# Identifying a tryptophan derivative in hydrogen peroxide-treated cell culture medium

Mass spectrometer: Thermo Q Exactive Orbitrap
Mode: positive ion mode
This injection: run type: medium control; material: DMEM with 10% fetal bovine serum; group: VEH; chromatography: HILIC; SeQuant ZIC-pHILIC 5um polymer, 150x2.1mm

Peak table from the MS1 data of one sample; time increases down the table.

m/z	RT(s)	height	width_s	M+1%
74.0855	10	1.2e5	8	-
138.0912	10	9.9e4	8	-
83.0473	10	7.8e4	8	-
88.1126	10	7.4e4	8	-
282.1901	10	6.9e4	9	-
230.1380	10	4.9e4	12	-
90.0764	10	4.7e4	6	-
193.1427	10	3.9e4	11	-
168.1226	10	3.6e4	13	-
76.0399	10	3.3e4	36	-
611.1830	10	2.8e4	13	-
144.1017	10	2.5e4	15	-
125.0822	12	3.1e5	25	-
130.1589	12	2.8e5	18	5
102.0917	12	2.4e5	25	-
111.0556	12	1.5e5	25	-
86.0606	12	1.0e5	138	-
151.0961	12	8.3e4	11	-
218.1533	12	4.8e4	91	-
230.1743	12	3.7e4	16	-
213.1477	12	3.3e4	18	-
151.0863	12	2.6e4	34	-
89.0715	14	5.6e4	16	-
216.1586	14	4.6e4	13	-
181.1217	14	3.5e4	19	-
117.1024	14	3.2e4	26	-
252.1796	14	2.5e4	15	-
167.1063	15	1.6e5	13	-
202.1431	15	1.6e5	15	10
97.0401	15	3.4e4	31	-
107.9671	15	2.7e4	41	-
185.1167	17	6.9e4	18	-
228.2315	18	6.9e4	53	16
188.1275	18	3.3e4	18	-
213.1590	18	3.2e4	30	-
185.1531	18	2.5e4	22	-
536.1641	19	8.3e4	33	46
153.0907	19	2.7e4	25	-
299.1091	21	3.8e4	135	-
95.0860	21	3.5e4	34	-
123.0554	22	1.8e5	34	-
180.1590	22	3.7e4	138	-
97.0653	22	3.6e4	26	-
186.1847	22	3.0e4	141	-
128.0706	22	3.0e4	69	-
327.0070	22	2.9e4	101	-
109.1015	22	2.8e4	45	-
303.2156	22	2.6e4	139	-
329.0040	22	2.5e4	134	-
144.9273	23	8.3e4	135	-
102.0553	23	6.9e4	64	-
127.0727	23	3.6e4	143	-
199.1686	23	3.2e4	140	-
168.9457	28	4.0e4	135	-
84.0450	28	3.7e4	109	-
304.2472	28	3.2e4	130	-
85.0402	31	4.0e4	34	-
405.1985	31	3.2e4	134	-
212.0397	31	2.9e4	35	-
187.1259	39	5.7e4	154	-
81.0453	40	5.2e4	139	-
122.0714	47	2.7e5	5	-
140.0816	47	2.3e5	5	-
99.0557	47	2.0e5	121	-
137.0820	47	1.3e5	5	-
179.0922	47	5.8e4	5	-
151.0974	47	4.7e4	8	-
193.1078	47	4.2e4	5	-
175.0975	47	3.9e4	5	-
164.0928	47	3.6e4	22	-
141.0769	47	3.2e4	5	-
85.0766	57	8.2e4	99	-
151.0977	57	3.1e4	18	-
212.1498	67	3.8e4	58	-
292.0741	75	3.2e4	135	-
233.9141	83	5.1e4	146	-
194.1534	91	4.8e4	87	-
235.9122	91	4.4e4	140	-
87.0558	97	5.3e4	14	-
151.0977	97	3.3e4	5	-
212.0380	105	3.9e4	30	-
396.9150	105	2.6e4	115	-
74.0854	108	2.7e4	29	-
110.0715	113	3.3e5	7	-
137.0820	113	3.3e5	5	-
124.0870	113	3.1e5	141	-
136.0868	113	1.6e5	5	-
154.0971	113	1.1e5	5	-
151.0976	113	1.1e5	5	-
152.0815	113	9.7e4	8	-
149.0819	113	9.3e4	7	-
179.0923	113	9.0e4	5	-
123.0666	113	8.3e4	5	-
163.0975	113	7.8e4	7	-
166.0971	113	7.7e4	20	-
193.1078	113	6.6e4	5	-
167.0924	113	6.6e4	5	-
138.0661	113	6.6e4	8	-
117.0660	113	5.5e4	7	-
175.0973	113	5.2e4	5	-
139.0977	113	4.8e4	5	-
164.0927	113	4.7e4	8	-
181.1078	113	4.6e4	5	-
148.0866	113	4.4e4	19	-
165.0768	113	4.2e4	8	-
141.0769	113	4.1e4	5	-
156.0764	113	3.9e4	8	-
153.0768	113	3.9e4	5	-
108.0560	113	3.7e4	12	-
170.0920	113	3.6e4	5	-
150.1023	113	3.5e4	8	-
165.1132	113	3.3e4	26	-
161.0819	113	3.3e4	5	-
138.1024	113	3.2e4	17	-
202.1080	113	3.1e4	8	-
178.1082	113	3.0e4	7	-
177.1130	113	3.0e4	8	-
126.1026	113	3.0e4	5	-
164.0815	113	2.9e4	8	-
142.0974	113	2.9e4	9	-
191.0913	113	2.8e4	22	-
205.1077	113	2.7e4	8	-
96.0561	113	2.6e4	8	-
176.0927	113	2.6e4	7	-
164.9810	113	2.6e4	113	-
188.0927	113	2.6e4	9	-
232.1181	113	2.5e4	12	-
168.1127	113	2.5e4	7	-
101.0713	115	2.4e5	38	-
84.0562	115	2.2e5	17	-
102.0666	115	2.5e4	9	-
241.1538	121	3.6e4	135	-
234.9170	121	3.0e4	132	-
186.1232	124	2.7e4	141	-
145.9853	126	5.5e4	141	-
662.4990	126	3.7e4	130	-
139.0501	128	7.6e4	150	-
141.0507	128	4.4e4	126	-
400.8862	128	4.4e4	119	-
256.0580	128	3.9e4	135	-
261.1200	128	3.6e4	128	-
159.1570	129	3.4e4	143	-
78.9563	134	3.0e4	135	-
137.9837	136	2.5e4	128	-
139.0177	137	2.0e5	138	-
97.9918	137	7.5e4	120	-
162.9841	137	4.4e4	131	-
130.9664	138	4.4e4	117	-
135.1167	138	3.9e4	31	-
322.9090	138	2.9e4	118	-
123.0404	140	1.9e5	121	9
193.0942	141	6.5e4	124	-
190.1069	142	6.3e4	137	-
94.0456	142	3.1e4	104	-
250.0501	144	1.2e5	9	-
172.1158	144	6.2e4	142	-
91.0296	144	3.0e4	122	-
214.0904	145	3.4e5	18	6
239.1383	145	2.3e5	141	11
212.1503	145	7.9e4	14	-
212.0387	146	8.2e4	17	-
194.0842	146	7.5e4	19	22
766.5575	148	3.9e4	8	-
212.1514	149	6.3e4	18	-
214.0985	149	4.4e4	19	-
387.2884	149	3.0e4	5	-
620.2901	149	2.5e4	127	-
838.5574	150	1.4e5	11	44
339.2884	150	1.3e5	11	25
627.5339	150	1.3e5	12	51
884.5417	150	8.2e4	11	69
840.5727	150	6.5e4	8	-
814.5581	150	6.0e4	11	-
812.5422	150	5.9e4	11	59
836.5415	150	5.7e4	11	61
577.5176	150	4.2e4	8	-
688.5864	150	4.1e4	5	-
257.1485	150	3.2e4	135	-
386.2760	150	2.8e4	6	-
662.5710	151	3.4e5	14	48
904.5894	151	2.8e5	15	56
73.0766	151	2.6e5	6	-
648.6285	151	1.6e5	10	42
612.5555	151	1.5e5	14	44
369.3510	151	1.3e5	17	33
762.5268	151	1.2e5	14	-
638.5712	151	9.9e4	16	50
646.6116	151	9.9e4	11	44
902.5736	151	7.7e4	13	57
876.5578	151	7.0e4	14	-
646.5767	151	7.0e4	12	-
788.5430	151	6.7e4	13	54
634.5395	151	6.6e4	9	-
610.5395	151	5.8e4	9	-
313.2728	151	5.4e4	10	-
620.5970	151	5.3e4	10	-
376.3121	151	5.1e4	11	-
664.5870	151	4.4e4	7	-
364.2681	151	3.5e4	148	-
625.5181	151	3.4e4	7	-
